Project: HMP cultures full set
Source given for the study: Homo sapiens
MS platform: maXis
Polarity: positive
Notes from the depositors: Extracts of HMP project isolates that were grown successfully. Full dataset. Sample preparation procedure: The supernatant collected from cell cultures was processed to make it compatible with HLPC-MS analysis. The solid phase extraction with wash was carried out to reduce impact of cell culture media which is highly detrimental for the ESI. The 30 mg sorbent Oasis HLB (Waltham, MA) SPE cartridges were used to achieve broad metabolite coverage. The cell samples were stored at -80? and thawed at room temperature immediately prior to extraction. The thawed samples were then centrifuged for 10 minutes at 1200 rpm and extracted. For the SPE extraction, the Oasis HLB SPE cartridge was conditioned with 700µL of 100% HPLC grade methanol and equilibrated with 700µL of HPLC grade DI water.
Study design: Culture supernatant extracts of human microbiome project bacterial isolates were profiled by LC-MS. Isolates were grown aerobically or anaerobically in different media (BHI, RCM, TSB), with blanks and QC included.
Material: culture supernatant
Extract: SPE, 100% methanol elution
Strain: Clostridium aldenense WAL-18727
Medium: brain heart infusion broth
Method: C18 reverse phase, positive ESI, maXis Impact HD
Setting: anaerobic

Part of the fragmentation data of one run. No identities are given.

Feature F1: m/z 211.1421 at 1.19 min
- 211.1386 | 100
- 204.0950 | 9
- 189.9964 | 7
- 184.1204 | 9
- 183.1507 | 11
- 180.0796 | 8
- 165.0706 | 6
- 154.0690 | 8
- 143.9992 | 8
- 141.1017 | 7
- 135.0423 | 8
- 130.0970 | 9
- 129.0996 | 8
- 113.0680 | 6
- 113.0359 | 11
- 112.0689 | 8
- 98.0650 | 8
- 86.0905 | 21
- 84.0795 | 9
- 83.0543 | 8
- 81.0303 | 7

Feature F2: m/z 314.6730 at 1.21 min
- 312.6832 | 9
- 304.0916 | 8
- 303.0634 | 9
- 300.1227 | 10
- 285.9200 | 14
- 270.0246 | 10
- 269.1239 | 15
- 268.0956 | 12
- 250.0739 | 10
- 237.1333 | 14
- 230.1185 | 46
- 215.1411 | 12
- 183.1496 | 12
- 175.1169 | 23
- 170.0442 | 12
- 159.0781 | 9
- 159.0455 | 14
- 156.0975 | 12
- 155.0804 | 22
- 153.0430 | 11
- 144.1196 | 8
- 143.1157 | 100
- 141.0822 | 12
- 133.1000 | 8
- 130.1014 | 12
- 130.0491 | 14
- 120.0796 | 19
- 115.0803 | 11
- 114.0992 | 10
- 106.0480 | 11
- 102.0528 | 26
- 98.0580 | 11
- 86.0949 | 99
- 86.0571 | 12
- 84.0790 | 16
- 84.0431 | 16

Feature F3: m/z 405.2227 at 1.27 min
- 405.2246 | 100
- 384.0309 | 4
- 368.1812 | 5
- 343.1620 | 5
- 324.6548 | 5
- 266.1371 | 5
- 254.1115 | 4
- 246.1094 | 5
- 244.0932 | 5
- 241.1407 | 5
- 233.1415 | 4
- 225.1201 | 6
- 216.0275 | 5
- 195.1184 | 7
- 187.1041 | 11
- 187.0658 | 7
- 186.1508 | 5
- 171.0741 | 11
- 161.9944 | 4
- 159.0751 | 18
- 155.0764 | 4
- 153.0944 | 4
- 143.0779 | 10
- 141.1009 | 13
- 136.0847 | 5
- 134.0907 | 5
- 130.0621 | 4
- 125.0684 | 4
- 120.0787 | 9
- 115.0507 | 4
- 110.0673 | 7
- 104.0516 | 4
- 98.0596 | 4
- 97.0795 | 6
- 96.0786 | 8
- 86.0618 | 5

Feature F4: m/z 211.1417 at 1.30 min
- 211.1414 | 100
- 188.9740 | 9
- 188.0160 | 3
- 183.1666 | 7
- 169.0707 | 6
- 165.1327 | 4
- 154.0686 | 13
- 153.0822 | 8
- 140.9960 | 6
- 138.1314 | 7
- 137.0935 | 5
- 132.0436 | 9
- 120.0794 | 19
- 118.0577 | 9
- 105.0308 | 7
- 98.0576 | 11
- 88.0891 | 7
- 86.0947 | 5
- 84.9615 | 6

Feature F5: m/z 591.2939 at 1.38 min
- 591.2900 | 100
- 582.7877 | 8
- 582.2949 | 5
- 574.5970 | 4
- 517.7676 | 4
- 504.2709 | 4
- 475.2648 | 5
- 474.2455 | 10
- 468.2249 | 4
- 464.2254 | 4
- 424.7136 | 5
- 386.2017 | 5
- 373.1705 | 4
- 361.1961 | 10
- 333.1445 | 11
- 332.1418 | 28
- 302.1532 | 6
- 286.1375 | 5
- 251.1489 | 12
- 240.1345 | 8
- 239.1492 | 5
- 223.1544 | 24
- 223.1118 | 4
- 217.0829 | 6
- 185.0921 | 4
- 179.1300 | 4
- 178.1332 | 25
- 157.0965 | 7
- 148.0587 | 8
- 138.0653 | 5
- 131.1156 | 4
- 129.0989 | 4
- 110.0687 | 33
- 102.0546 | 7
- 84.0749 | 6
- 84.0429 | 7

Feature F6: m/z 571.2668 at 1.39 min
- 571.2654 | 100
- 532.2698 | 3
- 367.1600 | 4
- 319.0736 | 2
- 312.1642 | 4
- 286.1834 | 3
- 286.0997 | 3
- 272.1710 | 3
- 268.1324 | 4
- 260.1277 | 2
- 255.1438 | 4
- 252.1364 | 2
- 250.0898 | 2
- 243.1559 | 3
- 230.1519 | 2
- 219.0011 | 2
- 215.1133 | 4
- 215.0792 | 2
- 207.1202 | 3
- 187.1051 | 11
- 185.0530 | 4
- 177.0806 | 3
- 172.1049 | 3
- 169.1058 | 2
- 168.0845 | 3
- 167.0798 | 16
- 159.0938 | 3
- 158.0933 | 3
- 157.1072 | 2
- 155.0803 | 3
- 155.0689 | 2
- 129.1112 | 3
- 127.0860 | 8
- 115.0832 | 6
- 112.0829 | 2
- 110.0709 | 3

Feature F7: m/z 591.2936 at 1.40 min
- 591.2933 | 100
- 582.7871 | 3
- 582.2867 | 6
- 518.7886 | 3
- 518.2590 | 4
- 517.7681 | 5
- 474.7534 | 8
- 474.2448 | 9
- 464.2183 | 4
- 460.7646 | 4
- 460.2543 | 5
- 431.2212 | 6
- 425.2112 | 3
- 424.7115 | 7
- 379.2077 | 3
- 333.1470 | 6
- 332.1438 | 38
- 332.1025 | 3
- 294.1828 | 3
- 257.1603 | 3
- 252.1558 | 4
- 251.1487 | 18
- 240.1380 | 6
- 231.0878 | 3
- 224.1576 | 3
- 223.1522 | 24
- 185.0923 | 9
- 178.1325 | 20
- 171.0721 | 3
- 148.0595 | 5
- 138.0647 | 5
- 130.0492 | 4
- 129.0997 | 6
- 110.0697 | 30
- 84.0792 | 6
- 84.0420 | 6

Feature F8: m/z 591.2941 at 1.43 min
- 591.2947 | 100
- 582.2852 | 6
- 518.7728 | 6
- 518.2645 | 6
- 517.7723 | 8
- 474.2502 | 9
- 460.2568 | 6
- 424.7009 | 5
- 415.7245 | 4
- 379.2010 | 4
- 361.1979 | 5
- 333.1423 | 5
- 332.1447 | 43
- 314.1526 | 3
- 302.1621 | 3
- 294.1714 | 5
- 251.1494 | 18
- 240.1350 | 5
- 235.0853 | 5
- 233.1339 | 3
- 224.1597 | 5
- 223.1545 | 26
- 222.1052 | 3
- 217.0859 | 5
- 203.1026 | 3
- 185.0892 | 3
- 178.1341 | 17
- 157.1063 | 5
- 129.1006 | 10
- 111.0713 | 5
- 110.0685 | 20
- 102.0559 | 6
- 95.0545 | 3
- 86.0931 | 5
- 84.0788 | 4
- 84.0409 | 4

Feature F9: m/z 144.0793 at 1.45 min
- 144.0784 | 100
- 128.9349 | 3
- 119.0154 | 4
- 118.0645 | 4
- 115.0539 | 5
- 90.0449 | 5

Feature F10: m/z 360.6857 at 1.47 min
- 360.6888 | 100
- 359.1543 | 13
- 355.1626 | 10
- 333.0519 | 10
- 317.0779 | 11
- 313.1589 | 13
- 312.1572 | 23
- 311.1472 | 9
- 303.1470 | 24
- 289.1578 | 35
- 252.0393 | 10
- 221.1103 | 11
- 220.1070 | 11
- 209.1009 | 10
- 189.1008 | 12
- 176.1133 | 10
- 172.0800 | 11
- 165.1048 | 9
- 161.1044 | 9
- 153.0627 | 15
- 146.0926 | 9
- 143.1190 | 9
- 139.0481 | 13
- 138.0571 | 9
- 129.1020 | 22
- 116.0683 | 75
- 111.0830 | 10
- 110.0684 | 60
- 99.9436 | 10
- 93.0424 | 16
- 88.0372 | 11
- 86.0939 | 48
- 86.0583 | 21
- 85.0771 | 9
- 84.0780 | 41
- 84.0410 | 21

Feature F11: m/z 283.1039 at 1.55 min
- 283.1017 | 100
- 270.0670 | 6
- 265.0182 | 8
- 242.0881 | 4
- 233.9994 | 6
- 199.0673 | 5
- 197.1240 | 18
- 182.0822 | 7
- 177.1144 | 7
- 170.0620 | 5
- 167.0053 | 7
- 146.0516 | 8
- 136.0749 | 7
- 130.0605 | 8
- 127.0848 | 7
- 120.0773 | 19
- 107.0478 | 5
- 98.0615 | 12
- 82.0293 | 9

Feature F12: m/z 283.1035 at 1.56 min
- 283.1003 | 100
- 272.1201 | 9
- 262.1823 | 9
- 242.0959 | 11
- 228.0256 | 10
- 221.1137 | 5
- 217.1011 | 11
- 204.9760 | 8
- 203.0012 | 6
- 197.1254 | 8
- 190.0307 | 14
- 186.1021 | 9
- 177.0968 | 6
- 174.0319 | 10
- 168.0920 | 7
- 167.0887 | 10
- 145.0724 | 6
- 133.0809 | 7
- 130.0681 | 11
- 120.0753 | 7
- 114.0359 | 9
- 106.0479 | 17
- 86.0970 | 12
- 84.9584 | 20
- 84.0797 | 11
- 84.0443 | 8

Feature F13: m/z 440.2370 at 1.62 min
- 440.2365 | 15
- 438.2232 | 6
- 432.2274 | 8
- 425.2013 | 6
- 415.3047 | 9
- 412.2359 | 7
- 411.7259 | 9
- 393.6571 | 6
- 392.7355 | 7
- 380.1393 | 6
- 380.1135 | 5
- 368.6674 | 6
- 325.1828 | 9
- 317.0845 | 9
- 312.1664 | 8
- 308.2114 | 7
- 268.1614 | 11
- 255.1433 | 19
- 240.8999 | 6
- 240.1624 | 13
- 239.0975 | 8
- 233.1180 | 6
- 221.1027 | 7
- 211.1434 | 17
- 197.1260 | 7
- 187.1043 | 6
- 183.1448 | 6
- 171.0756 | 28
- 158.0778 | 7
- 155.0783 | 100
- 143.0824 | 10
- 127.0843 | 87
- 116.0716 | 7
- 112.0866 | 6
- 86.0961 | 25
- 86.0582 | 22

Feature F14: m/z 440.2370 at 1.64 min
- 440.2333 | 27
- 431.7248 | 9
- 425.2179 | 8
- 411.7349 | 10
- 411.6934 | 8
- 329.1910 | 6
- 325.1853 | 7
- 312.1210 | 6
- 297.1915 | 6
- 280.1480 | 6
- 280.0694 | 8
- 278.2287 | 8
- 278.1385 | 16
- 268.1604 | 9
- 248.1247 | 8
- 240.1683 | 22
- 240.1451 | 8
- 228.0967 | 6
- 212.1449 | 10
- 183.1468 | 7
- 175.1210 | 6
- 171.1091 | 13
- 171.0715 | 11
- 169.1397 | 7
- 155.0796 | 100
- 144.0867 | 6
- 143.0813 | 8
- 140.0827 | 7
- 139.1138 | 7
- 136.0718 | 6
- 131.0836 | 7
- 127.0858 | 50
- 120.0824 | 7
- 115.0842 | 6
- 86.0946 | 7
- 86.0572 | 30

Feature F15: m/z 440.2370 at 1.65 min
- 440.2378 | 34
- 431.7199 | 7
- 411.7251 | 22
- 387.7118 | 9
- 363.2046 | 7
- 326.1898 | 12
- 325.1904 | 17
- 297.1872 | 10
- 297.1559 | 7
- 284.1201 | 8
- 282.1191 | 6
- 278.1546 | 18
- 268.1654 | 25
- 256.1332 | 10
- 255.0551 | 7
- 246.9888 | 7
- 240.1695 | 30
- 239.0893 | 7
- 227.1070 | 7
- 215.1378 | 6
- 215.0131 | 7
- 212.0878 | 8
- 187.1095 | 11
- 181.0922 | 9
- 171.0806 | 11
- 155.0807 | 100
- 155.0563 | 8
- 143.1174 | 10
- 143.0761 | 35
- 141.0620 | 7
- 140.0721 | 7
- 128.1023 | 6
- 128.0877 | 6
- 127.0848 | 68
- 86.0932 | 20
- 83.0595 | 6

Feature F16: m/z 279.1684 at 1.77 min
- 279.1667 | 100
- 261.1479 | 16
- 259.1379 | 6
- 247.1468 | 9
- 244.1662 | 10
- 238.9391 | 9
- 232.0291 | 9
- 217.1323 | 9
- 216.1384 | 10
- 212.1476 | 8
- 208.1121 | 10
- 195.0789 | 14
- 194.0803 | 9
- 193.1339 | 10
- 186.9331 | 7
- 171.0616 | 10
- 169.9899 | 8
- 167.0896 | 9
- 147.1126 | 25
- 147.0323 | 6
- 139.0746 | 10
- 133.0625 | 9
- 130.0999 | 7
- 130.0765 | 34
- 129.1006 | 38
- 121.0771 | 10
- 120.0801 | 6
- 112.0842 | 11
- 105.0672 | 63
- 84.0782 | 56

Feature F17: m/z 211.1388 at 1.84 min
- 183.1461 | 59
- 166.0861 | 84
- 155.1497 | 95
- 154.0743 | 62
- 148.0764 | 46
- 138.1236 | 54
- 127.0874 | 62
- 109.9860 | 30
- 84.9545 | 100

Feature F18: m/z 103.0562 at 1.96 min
- 103.0557 | 100
- 89.0257 | 14

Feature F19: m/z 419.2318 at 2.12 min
- 384.2014 | 18
- 381.2122 | 9
- 375.2116 | 8
- 356.2068 | 11
- 318.1284 | 9
- 261.1604 | 12
- 258.1525 | 14
- 247.1152 | 15
- 246.1434 | 8
- 244.1276 | 38
- 241.1271 | 15
- 240.1693 | 15
- 227.1769 | 8
- 225.1232 | 8
- 209.0988 | 14
- 197.1031 | 22
- 188.1107 | 11
- 187.1062 | 100
- 171.1148 | 9
- 171.0735 | 23
- 156.0733 | 8
- 155.0828 | 28
- 145.0544 | 10
- 143.0782 | 11
- 142.0978 | 8
- 137.0711 | 9
- 129.1035 | 33
- 127.0858 | 18
- 120.0749 | 12
- 115.0835 | 10
- 110.0700 | 41
- 101.0656 | 12
- 86.0942 | 58
- 86.0582 | 10
- 84.0808 | 24
- 84.0435 | 29

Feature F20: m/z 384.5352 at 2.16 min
- 372.8569 | 6
- 363.6808 | 19
- 363.1768 | 65
- 349.1830 | 9
- 315.1533 | 47
- 314.1712 | 12
- 301.1570 | 9
- 296.1618 | 17
- 295.1690 | 6
- 286.1764 | 25
- 270.8143 | 15
- 266.1255 | 37
- 259.1336 | 22
- 252.1686 | 6
- 252.1429 | 7
- 249.0988 | 11
- 237.1247 | 16
- 235.1195 | 16
- 229.1494 | 14
- 221.0989 | 8
- 217.1140 | 35
- 211.1426 | 9
- 209.0882 | 8
- 207.1225 | 9
- 199.1064 | 8
- 197.1208 | 7
- 183.1467 | 20
- 176.0824 | 6
- 155.0901 | 36
- 136.0705 | 7
- 129.0988 | 6
- 111.0718 | 11
- 110.0694 | 100
- 101.0678 | 26
- 86.0949 | 44
- 84.0424 | 14

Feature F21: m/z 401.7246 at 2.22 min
- 396.2561 | 5
- 391.1944 | 7
- 338.8411 | 4
- 299.2054 | 19
- 281.1962 | 8
- 245.1304 | 7
- 244.1273 | 100
- 239.1491 | 5
- 233.1248 | 5
- 227.1008 | 11
- 226.1157 | 5
- 197.1259 | 4
- 183.1478 | 5
- 181.1321 | 7
- 181.0958 | 8
- 155.1151 | 5
- 147.0727 | 27
- 147.0437 | 12
- 137.0745 | 6
- 136.0732 | 99
- 130.0479 | 11
- 129.0999 | 30
- 120.0792 | 13
- 119.0465 | 13
- 101.0689 | 6
- 91.0527 | 15
- 86.0938 | 7
- 84.0785 | 33
- 84.0427 | 6

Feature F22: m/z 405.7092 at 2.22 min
- 405.7085 | 7
- 391.1967 | 6
- 292.1280 | 7
- 244.1279 | 36
- 240.1330 | 5
- 227.1027 | 6
- 181.0956 | 12
- 147.0746 | 14
- 147.0419 | 9
- 137.0772 | 10
- 136.0734 | 100
- 130.0477 | 7
- 129.0997 | 18
- 120.0796 | 9
- 119.0470 | 13
- 91.0523 | 16
- 84.0788 | 10
- 84.0424 | 5

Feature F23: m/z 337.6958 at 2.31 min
- 332.1708 | 12
- 302.1708 | 21
- 299.2083 | 17
- 268.1650 | 9
- 261.1210 | 29
- 246.1313 | 10
- 245.1284 | 20
- 244.1604 | 19
- 244.1279 | 100
- 233.1272 | 15
- 227.1005 | 19
- 214.1282 | 19
- 197.1260 | 8
- 197.1012 | 12
- 186.1337 | 9
- 175.1033 | 13
- 171.1101 | 23
- 169.1068 | 17
- 155.1139 | 8
- 155.0802 | 11
- 147.0759 | 32
- 143.1157 | 93
- 136.0732 | 67
- 132.0984 | 21
- 130.0484 | 34
- 129.0999 | 51
- 127.0862 | 9
- 120.0779 | 24
- 116.0683 | 62
- 112.0836 | 18
- 110.0693 | 31
- 91.0519 | 13
- 86.0947 | 84
- 86.0584 | 78
- 84.0790 | 68
- 84.0434 | 16

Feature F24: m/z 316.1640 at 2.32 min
- 292.1610 | 5
- 273.1359 | 13
- 272.1335 | 100
- 255.1079 | 6
- 230.1555 | 5
- 229.1531 | 32
- 227.1115 | 8
- 213.0853 | 12
- 200.1483 | 18
- 195.0740 | 4
- 188.0927 | 16
- 183.1467 | 6
- 183.1218 | 16
- 141.1002 | 6
- 129.1005 | 7
- 120.0785 | 6
- 112.0851 | 14
- 104.0511 | 19
- 86.0937 | 7

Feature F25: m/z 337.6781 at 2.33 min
- 268.1657 | 6
- 261.1214 | 16
- 245.1285 | 9
- 244.1271 | 100
- 233.1271 | 20
- 227.0996 | 14
- 171.1113 | 18
- 147.0751 | 24
- 144.1205 | 5
- 143.1161 | 84
- 136.0731 | 19
- 130.0479 | 27
- 129.0995 | 5
- 110.0704 | 4
- 86.0944 | 7
- 84.0782 | 6
- 84.0425 | 12

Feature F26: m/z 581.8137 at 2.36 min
- 555.2883 | 4
- 497.7637 | 17
- 497.2622 | 53
- 496.7602 | 100
- 425.2152 | 4
- 412.2255 | 4
- 411.7263 | 10
- 344.1799 | 9
- 183.1468 | 5
- 171.0745 | 14
- 155.0802 | 4
- 143.1162 | 10
- 143.0792 | 8
- 127.0853 | 6
- 86.0947 | 8
- 86.0584 | 8

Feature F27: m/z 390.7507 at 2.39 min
- 341.2526 | 17
- 313.2567 | 5
- 310.2108 | 6
- 245.1294 | 15
- 244.1600 | 6
- 244.1280 | 100
- 227.1012 | 14
- 211.1438 | 5
- 200.1707 | 4
- 197.1604 | 6
- 183.1466 | 15
- 181.1346 | 8
- 169.1310 | 4
- 155.1530 | 4
- 155.0800 | 4
- 147.0744 | 24
- 136.0741 | 6
- 130.0483 | 10
- 129.1004 | 29
- 120.0799 | 14
- 112.0873 | 4
- 110.0699 | 9
- 86.0943 | 24
- 85.0829 | 8
- 84.0792 | 51
- 84.0423 | 10

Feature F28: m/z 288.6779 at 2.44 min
- 252.1518 | 7
- 251.1492 | 35
- 223.1537 | 34
- 206.1269 | 5
- 178.1321 | 25
- 138.0650 | 4
- 116.0691 | 64
- 110.0697 | 100
- 86.0948 | 26
- 83.0581 | 4

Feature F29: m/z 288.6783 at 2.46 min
- 252.1522 | 6
- 251.1494 | 36
- 223.1542 | 34
- 178.1326 | 25
- 138.0649 | 4
- 116.0691 | 62
- 111.0720 | 6
- 110.0698 | 100
- 86.0948 | 22

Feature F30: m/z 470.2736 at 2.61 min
- 470.2712 | 5
- 439.2777 | 4
- 410.2511 | 7
- 405.2255 | 9
- 404.7260 | 22
- 391.2324 | 5
- 390.7269 | 9
- 382.2550 | 4
- 356.7004 | 4
- 356.1996 | 10
- 342.7039 | 6
- 342.2014 | 17
- 239.1480 | 5
- 230.1561 | 12
- 229.1529 | 100
- 169.1312 | 5
- 169.1076 | 4
- 155.0803 | 23
- 127.0851 | 18
- 112.0849 | 4
- 86.0941 | 4

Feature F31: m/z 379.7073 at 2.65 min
- 374.1708 | 5
- 345.1834 | 9
- 344.1811 | 78
- 342.1831 | 6
- 326.1707 | 18
- 316.1669 | 8
- 269.1681 | 6
- 268.1651 | 50
- 247.1296 | 7
- 246.1312 | 10
- 245.1268 | 70
- 229.1176 | 37
- 228.1046 | 5
- 227.1018 | 65
- 219.1461 | 4
- 218.1360 | 9
- 217.1328 | 79
- 199.1064 | 25
- 197.1265 | 7
- 194.1216 | 9
- 183.1110 | 15
- 172.1132 | 4
- 171.1117 | 40
- 169.1323 | 7
- 169.0958 | 12
- 144.1216 | 4
- 143.1168 | 60
- 141.1012 | 11
- 120.0789 | 41
- 119.0887 | 4
- 118.0846 | 100
- 115.0841 | 5
- 102.0535 | 52
- 86.0943 | 7
- 84.0427 | 19

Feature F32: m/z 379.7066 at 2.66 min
- 374.1695 | 6
- 345.1860 | 8
- 344.1811 | 67
- 342.1817 | 8
- 326.1689 | 17
- 316.1663 | 14
- 273.1601 | 5
- 269.1718 | 6
- 268.1650 | 48
- 246.1290 | 7
- 245.1275 | 73
- 244.1270 | 13
- 229.1510 | 8
- 229.1182 | 35
- 228.1061 | 6
- 227.1013 | 53
- 218.1353 | 10
- 217.1320 | 91
- 213.1582 | 5
- 199.1067 | 25
- 194.1193 | 6
- 183.1111 | 19
- 171.1101 | 51
- 169.1326 | 11
- 169.0952 | 17
- 144.1209 | 6
- 143.1162 | 67
- 141.1017 | 13
- 121.0825 | 5
- 120.0794 | 36
- 119.0875 | 5
- 118.0846 | 100
- 110.0684 | 5
- 102.0532 | 51
- 86.0952 | 20
- 84.0431 | 21

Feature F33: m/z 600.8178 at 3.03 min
- 599.3176 | 12
- 583.5795 | 12
- 583.5468 | 11
- 574.2700 | 12
- 412.2388 | 12
- 411.2249 | 91
- 400.2096 | 12
- 399.2003 | 14
- 390.1606 | 11
- 384.2270 | 27
- 383.2290 | 100
- 360.1920 | 16
- 351.2153 | 17
- 343.1840 | 11
- 331.1906 | 12
- 312.1520 | 10
- 296.1699 | 10
- 279.1677 | 11
- 260.1204 | 11
- 245.1211 | 15
- 244.0927 | 14
- 243.1091 | 16
- 229.1524 | 74
- 200.1386 | 12
- 197.1655 | 10
- 188.0673 | 11
- 183.1434 | 16
- 181.0981 | 13
- 181.0637 | 12
- 169.0988 | 11
- 155.0775 | 19
- 136.0740 | 20
- 126.0517 | 11
- 120.0787 | 15
- 117.0722 | 12
- 86.0955 | 71

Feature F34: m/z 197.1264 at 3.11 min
- 197.1257 | 100
- 169.1208 | 11
- 167.0597 | 14
- 97.0633 | 15
- 95.0859 | 12
- 85.0623 | 14

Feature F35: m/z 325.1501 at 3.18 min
- 325.1479 | 100
- 323.1710 | 1
- 320.0765 | 2
- 316.1432 | 2
- 307.1472 | 2
- 306.1304 | 2
- 285.1439 | 2
- 261.9763 | 1
- 261.1533 | 2
- 256.0946 | 1
- 251.0700 | 1
- 249.2166 | 1
- 244.1402 | 2
- 238.1619 | 1
- 228.0833 | 2
- 227.0785 | 12
- 225.1607 | 2
- 215.0515 | 1
- 214.0933 | 2
- 212.0636 | 2
- 206.0389 | 1
- 196.0073 | 1
- 195.0645 | 2
- 185.1557 | 1
- 183.0603 | 2
- 182.0561 | 2
- 181.0732 | 6
- 178.0577 | 2
- 173.0515 | 2
- 163.0829 | 2
- 159.0943 | 1
- 124.1030 | 2
- 116.0710 | 2
- 110.0697 | 1
- 94.0271 | 2
- 86.0936 | 4

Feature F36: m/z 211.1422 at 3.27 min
- 211.1404 | 100
- 209.1256 | 5
- 193.0646 | 5
- 188.0372 | 6
- 187.0602 | 6
- 186.9766 | 13
- 183.1526 | 7
- 178.0751 | 10
- 178.0538 | 9
- 177.9756 | 5
- 169.0490 | 6
- 168.1326 | 6
- 168.0922 | 7
- 167.1303 | 9
- 165.1382 | 4
- 164.0566 | 7
- 160.0730 | 9
- 154.0797 | 9
- 148.9687 | 6
- 140.0139 | 6
- 138.1232 | 5
- 130.9028 | 5
- 128.0405 | 8
- 120.0798 | 5
- 114.0912 | 7
- 91.0533 | 8
- 86.0930 | 8
- 84.9584 | 6

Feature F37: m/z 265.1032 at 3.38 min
- 265.1005 | 33
- 246.0907 | 10
- 241.1189 | 10
- 240.1741 | 10
- 233.1289 | 11
- 226.0316 | 14
- 225.0432 | 10
- 222.9874 | 14
- 208.0987 | 12
- 203.0759 | 5
- 201.0749 | 7
- 166.0886 | 29
- 166.0688 | 7
- 139.1091 | 12
- 122.9945 | 11
- 120.0792 | 100
- 84.0796 | 9
- 81.0676 | 19

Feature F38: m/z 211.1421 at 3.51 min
- 211.1417 | 100
- 200.1332 | 8
- 187.0867 | 8
- 185.1640 | 7
- 168.1381 | 10
- 166.1210 | 10
- 166.0077 | 8
- 154.0624 | 6
- 139.0310 | 6
- 127.0785 | 10
- 117.9599 | 7
- 98.1054 | 7
- 98.0573 | 16
- 95.0840 | 7
- 86.0930 | 22

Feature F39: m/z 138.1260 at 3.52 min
- 138.1257 | 100
- 121.0978 | 7
- 121.0250 | 10
- 110.0960 | 21
- 109.0816 | 10
- 96.0790 | 14
- 95.0713 | 8
- 94.0736 | 7
- 93.0720 | 26
- 83.0743 | 7
- 82.0647 | 18
- 81.0682 | 15

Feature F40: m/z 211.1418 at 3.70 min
- 211.1419 | 100
- 202.0712 | 4
- 193.0865 | 7
- 183.1482 | 17
- 154.0740 | 6
- 138.1252 | 4
- 99.9821 | 6
- 99.0763 | 5
- 98.0593 | 14
- 86.0952 | 13
- 84.9599 | 7
